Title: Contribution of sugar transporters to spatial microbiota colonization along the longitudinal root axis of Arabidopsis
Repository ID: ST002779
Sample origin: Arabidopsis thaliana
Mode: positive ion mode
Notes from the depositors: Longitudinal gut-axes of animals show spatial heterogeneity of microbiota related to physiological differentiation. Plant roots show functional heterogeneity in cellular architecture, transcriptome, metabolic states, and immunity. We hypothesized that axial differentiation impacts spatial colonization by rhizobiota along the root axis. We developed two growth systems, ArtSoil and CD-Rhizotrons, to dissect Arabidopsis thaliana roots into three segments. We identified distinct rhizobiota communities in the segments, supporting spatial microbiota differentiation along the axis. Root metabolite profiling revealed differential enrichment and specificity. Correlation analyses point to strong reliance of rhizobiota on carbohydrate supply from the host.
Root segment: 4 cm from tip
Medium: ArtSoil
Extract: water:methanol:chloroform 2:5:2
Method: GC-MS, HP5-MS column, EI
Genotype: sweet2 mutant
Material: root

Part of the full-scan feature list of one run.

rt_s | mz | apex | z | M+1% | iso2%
1399 | 111.1 | 2.4e3 | - | - | -
1399 | 457.4 | 2.1e3 | 1 | 45 | 15
1399 | 233.1 | 1.4e3 | - | - | -
1399 | 187.0 | 1.4e3 | - | - | -
1399 | 289.2 | 1.2e3 | - | - | -
1399 | 171.0 | 1.2e3 | - | - | -
1399 | 108.0 | 1.2e3 | - | - | -
1400 | 95.1 | 5.8e3 | - | - | -
1400 | 367.3 | 5.8e3 | - | - | -
1400 | 121.1 | 5.1e3 | - | - | -
1400 | 145.1 | 4.8e3 | - | - | -
1400 | 161.0 | 3.9e3 | - | - | -
1400 | 368.3 | 2.4e3 | - | - | -
1400 | 123.1 | 2.3e3 | - | - | -
1400 | 259.1 | 2.3e3 | - | - | -
1400 | 229.1 | 1.5e3 | - | - | -
1400 | 136.0 | 1.4e3 | - | - | -
1400 | 227.0 | 1.1e3 | - | - | -
1400 | 245.1 | 1.1e3 | - | - | -
1400 | 258.1 | 2.7e3 | - | - | -
1400 | 189.0 | 2.2e3 | - | - | -
1400 | 173.1 | 2.2e3 | - | - | -
1400 | 158.0 | 2.0e3 | - | - | -
1400 | 169.0 | 1.8e3 | - | - | -
1400 | 137.1 | 1.7e3 | - | - | -
1400 | 125.0 | 1.7e3 | - | - | -
1400 | 162.0 | 1.4e3 | - | - | -
1400 | 94.0 | 1.2e3 | - | - | -
1400 | 232.0 | 2.3e3 | - | - | -
1400 | 361.1 | 2.0e3 | - | - | -
1400 | 257.1 | 3.0e3 | - | - | -
1401 | 243.1 | 1.4e3 | - | - | -
1403 | 239.0 | 2.2e3 | - | - | -
1404 | 204.1 | 4.8e3 | - | - | -
1405 | 239.1 | 2.3e3 | - | - | -
1405 | 318.1 | 1.2e3 | - | - | -
1408 | 218.1 | 3.5e3 | - | - | -
1410 | 116.0 | 1.4e3 | - | - | -
1411 | 144.0 | 1.4e3 | - | - | -
1411 | 213.1 | 3.6e3 | - | - | -
1411 | 67.0 | 3.5e3 | - | - | -
1411 | 106.0 | 2.0e3 | - | - | -
1411 | 187.0 | 1.8e3 | - | - | -
1411 | 81.1 | 7.1e3 | - | - | -
1411 | 159.1 | 6.2e3 | - | - | -
1411 | 97.0 | 5.8e3 | - | - | -
1411 | 105.0 | 5.2e3 | - | - | -
1411 | 107.1 | 4.6e3 | - | - | -
1411 | 93.0 | 3.9e3 | - | - | -
1411 | 109.1 | 3.8e3 | - | - | -
1411 | 379.3 | 3.8e3 | 1 | 30 | -
1411 | 161.0 | 3.7e3 | - | - | -
1411 | 143.0 | 3.4e3 | - | - | -
1411 | 130.0 | 3.3e3 | - | - | -
1411 | 215.1 | 2.8e3 | - | - | -
1411 | 123.1 | 2.6e3 | - | - | -
1411 | 173.1 | 2.5e3 | - | - | -
1411 | 354.3 | 2.4e3 | - | - | -
1411 | 199.0 | 2.1e3 | - | - | -
1411 | 372.2 | 1.7e3 | - | - | -
1411 | 160.1 | 1.6e3 | - | - | -
1411 | 469.3 | 1.5e3 | 1 | 45 | -
1411 | 185.1 | 1.5e3 | - | - | -
1411 | 227.1 | 1.4e3 | - | - | -
1411 | 110.1 | 1.3e3 | - | - | -
1411 | 240.1 | 1.3e3 | - | - | -
1411 | 183.1 | 1.2e3 | - | - | -
1411 | 122.0 | 1.2e3 | - | - | -
1411 | 394.4 | 1.0e4 | 1 | 29 | 9
1411 | 95.1 | 4.8e3 | - | - | -
1411 | 139.1 | 4.0e3 | - | - | -
1411 | 91.0 | 4.0e3 | - | - | -
1411 | 351.3 | 3.7e3 | - | - | -
1411 | 157.0 | 2.5e3 | - | - | -
1411 | 120.0 | 2.4e3 | - | - | -
1411 | 137.0 | 2.4e3 | - | - | -
1411 | 211.1 | 2.3e3 | - | - | -
1411 | 158.0 | 2.3e3 | - | - | -
1411 | 155.1 | 2.0e3 | - | - | -
1411 | 108.0 | 1.7e3 | - | - | -
1411 | 171.0 | 1.6e3 | - | - | -
1411 | 201.1 | 1.5e3 | - | - | -
1411 | 228.1 | 1.5e3 | - | - | -
1411 | 181.0 | 1.3e3 | - | - | -
1411 | 110.0 | 1.2e3 | - | - | -
1411 | 196.0 | 1.1e3 | - | - | -
1411 | 484.5 | 9.6e3 | 1 | 44 | 12
1411 | 119.0 | 7.0e3 | - | - | -
1411 | 145.1 | 6.1e3 | - | - | -
1411 | 121.1 | 3.6e3 | - | - | -
1411 | 271.2 | 2.2e3 | 1 | 31 | -
1411 | 344.1 | 1.8e3 | - | - | -
1411 | 243.1 | 1.8e3 | - | - | -
1411 | 352.3 | 1.6e3 | - | - | -
1411 | 241.1 | 1.5e3 | - | - | -
1411 | 295.1 | 1.3e3 | - | - | -
1411 | 353.2 | 1.3e3 | - | - | -
1411 | 229.1 | 1.2e3 | - | - | -
1412 | 169.0 | 1.7e3 | - | - | -
1412 | 214.1 | 1.2e3 | - | - | -
1413 | 63.0 | 1.2e3 | - | - | -
1420 | 305.1 | 1.5e3 | - | - | -
1420 | 262.1 | 1.4e3 | - | - | -
1420 | 361.2 | 7.6e3 | 1 | 33 | 18
1420 | 321.1 | 6.6e3 | 1 | 31 | 14
1420 | 129.0 | 4.7e3 | - | - | -
1420 | 232.0 | 4.5e3 | - | - | -
1420 | 219.0 | 2.4e3 | - | - | -
1420 | 319.1 | 1.4e3 | - | - | -
1420 | 233.0 | 1.3e3 | - | - | -
1420 | 334.0 | 1.2e3 | - | - | -
1421 | 450.2 | 7.9e3 | 1 | 41 | 23
1421 | 218.1 | 4.6e3 | - | - | -
1421 | 169.0 | 3.4e3 | - | - | -
1421 | 271.1 | 3.1e3 | 1 | 30 | 16
1421 | 243.0 | 2.9e3 | - | - | -
1421 | 320.0 | 1.9e3 | - | - | -
1421 | 306.1 | 1.7e3 | - | - | -
1421 | 245.0 | 1.5e3 | - | - | -
1421 | 231.0 | 1.2e3 | - | - | -
1421 | 205.0 | 2.9e3 | - | - | -
1421 | 406.0 | 1.3e3 | - | - | -
1421 | 269.9 | 1.1e3 | - | - | -
1422 | 370.0 | 1.4e3 | - | - | -
1422 | 295.1 | 6.8e3 | 1 | 33 | 23
1422 | 430.1 | 6.0e3 | - | - | -
1422 | 339.0 | 1.2e3 | - | - | -
1422 | 279.0 | 1.3e3 | - | - | -
1422 | 431.1 | 4.4e3 | 1 | 23 | 15
1422 | 503.1 | 4.1e3 | - | - | -
1422 | 505.1 | 1.9e3 | 1 | 29 | 20
1422 | 416.0 | 1.2e3 | - | - | -
1422 | 369.1 | 3.4e3 | - | - | -
1422 | 415.0 | 2.6e3 | - | - | -
1422 | 504.1 | 2.3e3 | - | - | -
1423 | 401.0 | 2.3e3 | 1 | 39 | -
1423 | 403.0 | 1.7e3 | - | - | -
1423 | 206.0 | 1.5e3 | - | - | -
1424 | 483.3 | 1.2e3 | - | - | -
1427 | 97.0 | 2.9e3 | - | - | -
1428 | 238.9 | 1.2e3 | - | - | -
1435 | 72.1 | 2.0e3 | - | - | -
1435 | 157.1 | 9.3e3 | - | - | -
1435 | 162.1 | 6.3e3 | - | - | -
1435 | 110.1 | 4.5e3 | - | - | -
1435 | 221.1 | 4.4e3 | - | - | -
1435 | 94.1 | 3.9e3 | - | - | -
1435 | 141.0 | 3.1e3 | - | - | -
1435 | 84.1 | 2.2e3 | - | - | -
1435 | 180.0 | 1.7e3 | - | - | -
1435 | 138.0 | 1.6e3 | - | - | -
1435 | 344.1 | 1.5e3 | - | - | -
1435 | 152.0 | 1.4e3 | - | - | -
1435 | 313.0 | 1.2e3 | - | - | -
1435 | 67.0 | 9.5e3 | - | - | -
1435 | 189.1 | 8.9e3 | - | - | -
1435 | 355.3 | 8.6e3 | - | - | -
1435 | 199.1 | 7.6e3 | - | - | -
1435 | 137.1 | 7.3e3 | - | - | -
1435 | 171.1 | 7.0e3 | - | - | -
1435 | 106.1 | 6.6e3 | - | - | -
1435 | 261.2 | 6.3e3 | 1 | 24 | 17
1435 | 125.1 | 6.3e3 | - | - | -
1435 | 122.1 | 6.1e3 | - | - | -
1435 | 187.1 | 5.8e3 | - | - | -
1435 | 214.1 | 5.8e3 | - | - | -
1435 | 144.1 | 5.7e3 | - | - | -
1435 | 245.2 | 5.7e3 | 1 | 27 | -
1435 | 174.1 | 5.6e3 | - | - | -
1435 | 74.0 | 5.6e3 | - | - | -
1435 | 169.1 | 4.9e3 | - | - | -
1435 | 227.1 | 4.4e3 | - | - | -
1435 | 274.2 | 4.3e3 | - | - | -
1435 | 228.1 | 4.3e3 | - | - | -
1435 | 195.0 | 4.1e3 | - | - | -
1435 | 231.1 | 4.0e3 | - | - | -
1435 | 200.1 | 3.9e3 | - | - | -
1435 | 233.2 | 3.8e3 | - | - | -
1435 | 235.2 | 3.7e3 | 1 | 28 | 24
1435 | 288.2 | 3.7e3 | - | - | -
1435 | 395.4 | 3.5e3 | - | - | -
1435 | 82.0 | 3.5e3 | - | - | -
1435 | 128.1 | 3.3e3 | - | - | -
1435 | 181.1 | 3.3e3 | - | - | -
1435 | 234.2 | 3.2e3 | - | - | -
1435 | 183.1 | 2.8e3 | - | - | -
1435 | 89.0 | 2.6e3 | - | - | -
1435 | 142.1 | 2.5e3 | - | - | -
1435 | 80.0 | 2.4e3 | - | - | -
1435 | 211.0 | 2.4e3 | - | - | -
1435 | 301.2 | 2.4e3 | - | - | -
1435 | 239.1 | 2.3e3 | - | - | -
1435 | 190.1 | 2.3e3 | - | - | -
1435 | 153.1 | 2.1e3 | - | - | -
1435 | 61.0 | 2.1e3 | - | - | -
1435 | 248.1 | 2.1e3 | - | - | -
1435 | 167.0 | 1.7e3 | - | - | -
1435 | 198.0 | 1.7e3 | - | - | -
1435 | 242.1 | 1.7e3 | - | - | -
1435 | 68.0 | 1.6e3 | - | - | -
